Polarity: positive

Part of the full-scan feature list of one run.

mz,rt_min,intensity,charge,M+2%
718.718,16.95,2.0e1,-,-
103.955,16.95,1.6e1,-,-
552.548,16.95,5.0e1,-,-
610.631,16.95,4.7e1,-,-
633.603,16.95,3.3e1,-,-
146.981,16.95,2.5e1,-,-
355.281,16.95,2.3e1,-,-
612.631,16.95,2.3e1,-,-
508.473,16.95,2.1e1,-,-
631.584,16.95,1.8e1,-,-
470.461,16.95,1.3e1,-,-
397.288,16.95,1.3e1,-,-
664.659,16.96,4.1e1,-,-
574.536,16.96,3.4e1,-,-
524.512,16.96,3.2e1,-,-
645.606,16.96,2.1e1,-,-
494.466,16.96,2.0e1,-,-
124.087,16.96,1.2e1,-,-
229.139,16.97,3.7e1,-,-
591.564,16.97,3.5e1,-,-
692.705,16.97,2.9e1,-,-
623.631,16.97,2.8e1,-,-
651.664,16.97,2.7e1,-,-
728.689,16.97,2.6e1,-,-
586.530,16.97,2.2e1,-,-
706.708,16.97,2.1e1,-,-
545.480,16.97,1.7e1,-,-
671.640,16.97,1.6e1,-,-
492.463,16.97,1.5e1,-,-
707.723,16.97,1.5e1,-,-
579.560,16.98,3.4e1,-,-
534.507,16.98,2.6e1,-,-
656.596,16.98,2.3e1,-,-
146.984,16.98,2.1e1,-,-
243.114,16.98,1.2e1,-,-
666.683,16.99,3.5e1,-,-
301.149,16.99,1.6e1,-,-
362.925,17.00,3.3e1,-,-
565.542,17.00,3.1e1,-,-
257.132,17.00,1.3e1,-,-
414.280,17.01,3.2e1,-,-
509.485,17.01,1.3e1,-,-
644.606,17.01,3.4e1,-,-
686.656,17.01,3.2e1,-,-
539.537,17.01,2.5e1,-,-
575.416,17.01,2.4e1,-,-
615.570,17.01,2.2e1,-,-
415.273,17.01,1.0e1,-,-
440.946,17.01,9.1e0,-,-
624.638,17.02,4.9e1,-,-
591.551,17.02,3.4e1,-,-
621.427,17.02,3.3e1,-,-
587.517,17.02,2.8e1,-,-
535.488,17.02,2.8e1,-,-
572.506,17.02,2.3e1,-,-
703.692,17.02,2.1e1,-,-
588.540,17.03,4.3e1,-,-
555.552,17.03,1.8e1,-,-
659.638,17.03,1.6e1,-,-
517.457,17.03,1.4e1,-,-
678.688,17.04,5.0e1,-,-
593.408,17.04,3.4e1,-,-
619.593,17.04,3.2e1,-,-
487.365,17.04,2.8e1,-,-
700.660,17.04,2.5e1,-,-
617.578,17.04,2.2e1,-,-
611.528,17.04,2.0e1,-,-
687.654,17.04,1.5e1,-,-
374.305,17.05,3.5e1,-,-
534.499,17.05,3.4e1,-,-
573.510,17.05,2.9e1,-,-
240.235,17.05,2.5e1,-,-
657.606,17.05,1.5e1,-,-
500.521,17.05,1.2e1,-,-
171.155,17.05,1.0e1,-,-
601.534,17.06,3.3e1,-,-
821.548,17.06,3.0e1,-,-
583.604,17.06,2.6e1,-,-
556.585,17.06,2.5e1,-,-
594.401,17.06,2.4e1,-,-
571.474,17.06,2.2e1,-,-
619.446,17.06,2.2e1,-,-
612.659,17.06,2.1e1,-,-
537.919,17.06,2.0e1,-,-
209.159,17.06,1.8e1,-,-
631.586,17.06,2.8e1,-,-
639.664,17.06,2.5e1,-,-
523.497,17.06,2.2e1,-,-
690.695,17.07,4.5e1,1,-
532.483,17.07,2.7e1,-,-
414.271,17.07,2.6e1,-,-
217.104,17.07,2.6e1,-,-
555.572,17.07,2.2e1,-,-
671.619,17.07,1.9e1,-,-
721.587,17.07,1.8e1,-,-
528.553,17.07,1.6e1,-,-
701.678,17.07,1.5e1,-,-
538.535,17.08,5.0e1,-,-
686.645,17.08,3.6e1,-,-
647.629,17.08,3.5e1,-,-
663.663,17.08,3.1e1,-,-
665.666,17.08,3.1e1,-,-
679.693,17.08,2.9e1,-,-
332.337,17.08,1.2e1,-,-
602.561,17.09,4.9e1,-,-
652.668,17.09,4.7e1,-,-
572.523,17.09,2.7e1,-,-
507.461,17.09,2.2e1,-,-
326.874,17.09,2.0e1,-,-
103.958,17.09,1.4e1,-,-
630.597,17.10,4.6e1,-,-
588.547,17.10,4.2e1,-,-
614.558,17.10,4.1e1,-,-
560.523,17.10,3.4e1,-,-
510.491,17.10,3.1e1,-,-
680.698,17.10,2.9e1,-,-
766.723,17.10,1.6e1,-,-
778.641,17.10,1.5e1,-,-
504.436,17.10,1.4e1,-,-
649.645,17.11,3.8e1,-,-
673.639,17.11,3.3e1,-,-
494.465,17.11,3.1e1,-,-
570.593,17.11,3.0e1,-,-
510.504,17.11,2.9e1,-,-
634.855,17.11,2.0e1,-,-
501.865,17.11,1.3e1,-,-
516.449,17.11,1.3e1,-,-
215.127,17.12,3.5e1,-,-
645.611,17.12,3.2e1,-,-
631.603,17.12,3.1e1,-,-
702.684,17.12,3.0e1,-,-
584.604,17.12,2.7e1,-,-
701.668,17.12,1.8e1,-,-
514.536,17.12,1.8e1,-,-
666.811,17.12,1.8e1,-,-
259.155,17.12,1.7e1,-,-
492.451,17.12,1.7e1,-,-
124.084,17.12,1.4e1,-,-
644.903,17.12,1.4e1,-,-
688.666,17.12,4.3e1,-,-
623.634,17.12,4.2e1,-,-
401.940,17.12,4.1e1,-,-
607.597,17.12,4.1e1,-,-
567.573,17.12,3.2e1,-,-
643.604,17.12,1.9e1,-,-
508.929,17.12,1.8e1,-,-
717.690,17.12,1.4e1,-,-
859.613,17.13,4.5e1,-,-
362.927,17.13,4.2e1,-,-
579.557,17.13,3.9e1,-,-
704.700,17.13,3.7e1,-,-
523.509,17.13,2.2e1,-,-
509.483,17.13,2.0e1,-,-
537.912,17.13,2.0e1,-,-
569.592,17.13,2.0e1,-,-
741.868,17.13,1.5e1,-,-
331.214,17.13,1.5e1,-,-
593.579,17.14,4.5e1,-,-
637.654,17.14,3.9e1,-,-
670.630,17.14,3.2e1,-,-
508.484,17.14,2.8e1,-,-
694.725,17.14,2.5e1,-,-
598.622,17.14,2.3e1,-,-
530.462,17.14,1.6e1,-,-
383.281,17.14,1.1e1,-,-
540.549,17.15,4.8e1,-,-
548.520,17.15,4.5e1,-,-
581.571,17.15,4.4e1,-,-
567.558,17.15,4.0e1,-,-
510.500,17.15,3.3e1,-,-
647.635,17.15,3.1e1,-,-
586.524,17.15,2.5e1,-,-
605.894,17.15,2.4e1,-,-
515.354,17.15,2.1e1,-,-
654.588,17.15,2.0e1,-,-
710.662,17.15,2.0e1,-,-
731.744,17.15,1.5e1,-,-
129.989,17.16,4.4e1,-,-
690.696,17.16,3.7e1,-,-
569.860,17.16,1.7e1,-,-
736.760,17.16,1.4e1,-,-
609.615,17.17,4.3e1,-,-
469.928,17.17,4.0e1,-,-
633.605,17.17,3.9e1,-,-
583.588,17.17,3.2e1,-,-
684.639,17.17,2.9e1,-,-
569.582,17.17,2.4e1,-,-
444.326,17.17,2.3e1,-,-
585.511,17.17,2.0e1,-,-
601.549,17.17,3.3e1,-,-
583.599,17.17,3.2e1,-,-
521.481,17.17,2.6e1,-,-
634.880,17.17,2.5e1,-,-
689.665,17.17,2.5e1,-,-
712.675,17.17,2.0e1,-,-
717.706,17.17,1.8e1,-,-
519.464,17.17,1.3e1,-,-
628.580,17.18,3.2e1,-,-
651.666,17.18,3.0e1,-,-
558.504,17.18,2.6e1,-,-
603.557,17.18,2.5e1,-,-
732.724,17.18,2.3e1,-,-
760.778,17.18,2.2e1,-,-
605.576,17.19,4.7e1,-,-
565.549,17.19,3.8e1,-,-
542.566,17.19,3.4e1,-,-
566.891,17.19,3.2e1,-,-
570.598,17.19,2.9e1,-,-
612.539,17.19,2.8e1,-,-
457.300,17.19,2.6e1,-,-
304.979,17.20,3.8e1,-,-
146.982,17.20,2.8e1,-,-
498.499,17.20,2.6e1,-,-
758.734,17.20,1.4e1,-,-
591.568,17.21,4.2e1,-,-
522.499,17.21,3.8e1,-,-
859.601,17.21,3.8e1,1,-
687.661,17.21,2.3e1,-,-
732.745,17.21,2.2e1,-,-
640.668,17.21,1.9e1,-,-
514.542,17.21,1.9e1,-,-
728.691,17.21,1.8e1,-,-
462.850,17.21,1.7e1,-,-
112.090,17.21,1.6e1,-,-
501.862,17.21,1.5e1,-,-
259.151,17.21,1.5e1,-,-
666.685,17.22,4.8e1,-,-
678.673,17.22,4.5e1,-,-
368.393,17.22,3.4e1,-,-
714.693,17.22,2.8e1,-,-
575.404,17.22,2.6e1,-,-
673.898,17.22,2.3e1,-,-
197.974,17.22,2.1e1,-,-
831.594,17.22,1.6e1,-,-
658.639,17.22,5.0e1,-,-
577.549,17.22,4.1e1,-,-
531.382,17.22,4.0e1,1,-
422.343,17.22,3.9e1,-,-
401.939,17.22,3.7e1,-,-
700.676,17.22,3.2e1,1,-
558.498,17.22,2.5e1,-,-
557.470,17.22,1.7e1,-,-
429.315,17.22,1.4e1,-,-
487.357,17.23,4.9e1,-,-
581.582,17.23,4.7e1,-,-
534.497,17.23,4.6e1,-,-
215.126,17.23,3.8e1,-,-
702.696,17.23,3.8e1,-,-
561.515,17.23,2.5e1,-,-
724.674,17.23,1.9e1,-,-
105.954,17.23,1.6e1,-,-
870.784,17.23,1.4e1,-,-
598.829,17.23,1.3e1,-,-
588.548,17.24,4.7e1,-,-
182.191,17.24,4.2e1,-,-
663.675,17.24,3.7e1,-,-
677.679,17.24,3.2e1,-,-
689.682,17.24,2.5e1,-,-
525.521,17.24,2.4e1,-,-
626.655,17.24,2.3e1,-,-
860.594,17.24,2.1e1,-,-
541.554,17.24,2.0e1,-,-
440.951,17.24,1.9e1,-,-
397.290,17.24,1.1e1,-,-
687.458,17.25,4.8e1,-,-
469.921,17.25,4.4e1,-,-
688.664,17.25,4.3e1,-,-
607.592,17.25,3.9e1,-,-
539.536,17.25,3.0e1,-,-
537.512,17.25,3.0e1,-,-
653.668,17.25,2.5e1,-,-
102.090,17.25,2.2e1,-,-
702.867,17.25,2.1e1,-,-
480.460,17.25,1.3e1,-,-
977.783,17.25,1.0e1,-,-
129.989,17.26,4.4e1,-,-
512.531,17.26,2.4e1,-,-
742.492,17.26,1.8e1,-,-
112.086,17.26,1.6e1,-,-
823.541,17.26,1.2e1,-,-
692.703,17.27,4.6e1,-,-
664.453,17.27,4.1e1,-,-
734.782,17.27,3.0e1,-,-
625.648,17.27,2.8e1,-,-
549.507,17.27,2.8e1,-,-
629.573,17.27,2.6e1,-,-
186.149,17.27,2.3e1,-,-
508.937,17.27,2.2e1,-,-
492.451,17.27,1.8e1,-,-
657.615,17.27,1.6e1,-,-
551.532,17.28,4.5e1,-,-
548.512,17.28,4.5e1,-,-
619.596,17.28,4.3e1,-,-
637.641,17.28,4.2e1,-,-
522.498,17.28,3.1e1,-,-
573.500,17.28,2.7e1,-,-
665.472,17.28,1.7e1,-,-
554.574,17.28,4.4e1,-,-
651.651,17.28,3.5e1,-,-
698.648,17.28,3.5e1,-,-
859.584,17.28,2.4e1,-,-
1103.740,17.28,2.2e1,-,-
466.417,17.28,1.8e1,-,-
478.429,17.28,1.5e1,-,-
579.558,17.29,4.6e1,-,-
583.595,17.29,3.9e1,-,-
631.604,17.29,3.4e1,-,-
703.673,17.29,2.4e1,-,-
838.825,17.29,1.7e1,-,-
555.453,17.29,1.5e1,-,-
501.871,17.29,1.4e1,-,-
690.681,17.30,4.6e1,-,-
649.648,17.30,3.8e1,-,-
631.587,17.30,3.6e1,-,-
259.154,17.30,1.6e1,-,-
511.512,17.30,1.4e1,-,-
516.448,17.30,1.3e1,-,-
715.723,17.30,1.1e1,-,-
588.539,17.31,4.6e1,-,-
589.545,17.31,4.2e1,-,-
567.559,17.31,3.5e1,-,-
600.550,17.31,3.3e1,-,-
591.562,17.31,3.2e1,-,-
575.424,17.31,3.1e1,-,-
535.498,17.31,2.3e1,-,-
860.613,17.31,2.1e1,-,-
393.293,17.31,1.5e1,-,-
378.341,17.31,1.0e1,-,-
355.281,17.32,5.0e1,-,-
672.644,17.32,4.3e1,-,-
704.698,17.32,3.7e1,-,-
553.556,17.32,3.5e1,-,-
611.623,17.32,3.1e1,-,-
673.892,17.32,2.5e1,-,-
537.907,17.32,2.3e1,-,-
641.567,17.32,1.9e1,-,-
738.687,17.32,1.5e1,-,-
652.666,17.33,4.9e1,-,-
522.507,17.33,4.0e1,-,-
586.535,17.33,3.5e1,-,-
197.977,17.33,2.4e1,-,-
637.409,17.33,1.7e1,-,-
532.489,17.33,1.7e1,-,-
102.094,17.33,1.5e1,-,-
822.551,17.33,4.7e1,-,-
546.503,17.33,3.5e1,-,-
599.512,17.33,3.4e1,-,-
498.898,17.33,3.4e1,-,-
691.690,17.33,3.1e1,-,-
569.855,17.33,1.4e1,-,-
149.024,17.33,1.2e1,-,-
565.543,17.34,3.9e1,-,-
537.519,17.34,3.3e1,-,-
601.544,17.34,3.3e1,-,-
427.287,17.34,2.2e1,-,-
684.646,17.34,2.1e1,-,-
257.139,17.34,1.4e1,-,-
713.666,17.34,1.3e1,-,-
880.810,17.34,1.2e1,-,-
633.610,17.35,4.1e1,-,-
304.978,17.35,3.8e1,-,-
617.566,17.35,3.8e1,-,-
508.492,17.35,2.5e1,-,-
673.649,17.35,2.3e1,-,-
170.095,17.35,1.7e1,-,-
656.605,17.36,3.3e1,-,-
686.664,17.36,3.2e1,-,-
619.439,17.36,2.8e1,-,-
627.561,17.36,2.2e1,-,-
731.738,17.36,1.9e1,-,-
527.533,17.36,1.7e1,-,-
504.451,17.36,1.5e1,-,-
185.118,17.36,1.4e1,-,-
658.630,17.37,4.2e1,-,-
675.647,17.37,3.5e1,-,-
455.316,17.37,3.3e1,-,-
584.613,17.37,3.2e1,-,-
744.744,17.37,2.3e1,-,-
766.736,17.37,2.1e1,-,-
514.531,17.37,1.8e1,-,-
597.505,17.37,1.3e1,-,-
483.470,17.37,1.1e1,-,-
136.027,17.37,9.5e0,-,-
469.929,17.38,4.8e1,-,-
229.142,17.38,4.3e1,-,-
702.698,17.38,3.9e1,1,-
563.531,17.38,3.5e1,-,-
572.517,17.38,3.5e1,-,-
700.675,17.38,3.1e1,-,-
520.494,17.38,2.4e1,-,-
708.717,17.38,2.3e1,-,-
519.464,17.38,1.4e1,-,-
547.497,17.39,2.3e1,-,-
771.766,17.39,1.2e1,-,-
548.513,17.39,4.7e1,-,-
692.690,17.39,4.7e1,-,-
647.632,17.39,3.6e1,-,-
716.711,17.39,3.3e1,-,-
401.933,17.39,3.2e1,-,-
686.203,17.39,2.3e1,-,-
